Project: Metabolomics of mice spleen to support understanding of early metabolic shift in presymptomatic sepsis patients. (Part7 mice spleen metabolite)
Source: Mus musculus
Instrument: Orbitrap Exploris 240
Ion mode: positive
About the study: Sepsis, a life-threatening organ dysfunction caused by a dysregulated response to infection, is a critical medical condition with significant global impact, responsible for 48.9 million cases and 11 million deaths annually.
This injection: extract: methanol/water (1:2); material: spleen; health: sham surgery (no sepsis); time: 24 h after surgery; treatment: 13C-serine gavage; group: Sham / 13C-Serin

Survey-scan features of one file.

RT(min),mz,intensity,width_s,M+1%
7.50,771.237,3.9e6,3,-
7.50,937.508,3.8e6,3,153
7.50,642.531,3.4e6,3,83
7.51,703.634,3.0e7,3,51
7.51,703.384,1.8e7,3,37
7.51,563.309,3.4e6,3,-
7.54,187.126,1.2e7,3,9
7.56,214.090,8.3e6,3,10
7.59,364.197,7.7e6,3,18
7.59,369.152,3.4e6,3,-
7.61,87.080,4.7e6,3,-
7.64,246.243,5.9e6,3,16
7.65,683.545,3.8e6,3,68
7.65,683.378,3.3e6,3,93
7.65,820.052,2.9e6,3,-
7.72,226.180,1.3e7,3,14
7.72,244.191,5.3e6,3,-
7.75,228.196,7.6e7,3,14
7.75,250.178,2.3e7,3,14
7.75,282.204,2.1e7,3,15
7.75,211.169,6.5e6,3,14
7.75,193.159,6.2e6,3,14
7.75,175.148,3.5e6,3,15
7.76,163.112,1.9e7,3,13
7.76,135.080,2.8e6,3,-
7.77,87.080,2.1e7,8,-
7.83,223.064,1.1e7,3,-
7.86,158.154,4.7e6,3,11
7.88,327.008,1.8e7,3,9
7.88,251.000,5.6e6,3,8
7.88,331.002,5.4e6,3,11
7.91,393.286,5.5e6,3,23
7.97,83.086,5.8e6,3,6
7.97,239.162,5.3e6,3,14
7.97,199.169,4.9e6,3,13
8.00,338.342,9.7e6,20,24
8.02,360.324,2.8e6,21,-
8.03,274.274,3.2e7,3,17
8.07,415.212,1.0e7,3,23
8.07,73.065,8.5e6,40,-
8.07,432.238,5.8e6,3,28
8.08,87.080,3.1e7,19,-
8.09,616.176,6.5e7,3,44
8.09,101.096,6.0e6,11,-
8.09,614.181,4.2e6,3,40
8.11,87.080,2.7e7,4,-
8.13,287.269,9.5e6,3,18
8.13,72.081,5.9e6,38,-
8.13,231.159,3.2e6,3,14
8.14,288.290,3.7e6,3,18
8.15,256.227,2.9e6,4,15
8.16,101.096,6.2e6,9,-
8.16,191.143,3.0e6,3,13
8.19,87.080,2.8e7,9,-
8.21,279.102,1.3e7,4,19
8.21,251.070,2.9e6,4,17
8.26,325.143,5.9e6,3,23
8.27,223.064,4.0e6,3,-
8.33,579.361,3.0e6,3,57
8.34,87.080,2.6e7,23,-
8.34,73.065,7.1e6,14,-
8.34,535.335,3.5e6,3,57
8.34,557.348,3.1e6,3,64
8.36,72.081,4.7e6,8,-
8.36,513.322,3.5e6,3,55
8.36,491.309,3.3e6,4,58
8.41,345.275,3.1e6,3,18
8.48,324.274,3.0e6,4,16
8.49,72.081,4.7e6,21,-
8.50,343.296,2.9e6,3,22
8.52,299.162,3.6e6,3,19
8.52,161.096,3.1e6,3,12
8.62,302.305,4.1e6,3,19
8.66,245.175,6.6e6,4,15
8.66,115.039,4.6e6,3,5
8.66,171.102,3.2e6,4,8
8.76,249.185,3.3e6,4,17
8.79,101.096,5.4e6,11,-
8.81,430.346,1.8e8,4,27
8.81,842.659,5.4e7,3,53
8.81,87.080,2.8e7,9,-
8.81,377.299,2.0e7,4,25
8.81,825.633,1.4e7,3,54
8.81,435.302,1.1e7,4,27
8.81,847.615,8.8e6,3,57
8.81,359.288,5.9e6,4,24
8.81,395.309,4.3e6,4,25
8.81,358.282,3.8e6,4,-
8.84,371.240,1.6e7,3,20
8.84,331.248,1.0e7,3,21
8.85,87.080,2.7e7,11,-
8.85,313.143,7.4e6,4,21
8.85,91.054,3.5e6,3,-
8.86,205.086,5.1e6,4,12
8.87,149.023,7.6e6,5,9
8.87,279.159,6.9e6,3,18
8.87,244.227,6.0e6,3,15
8.93,259.190,5.0e6,3,16
8.94,200.201,1.1e7,4,12
8.96,149.023,1.4e7,2,10
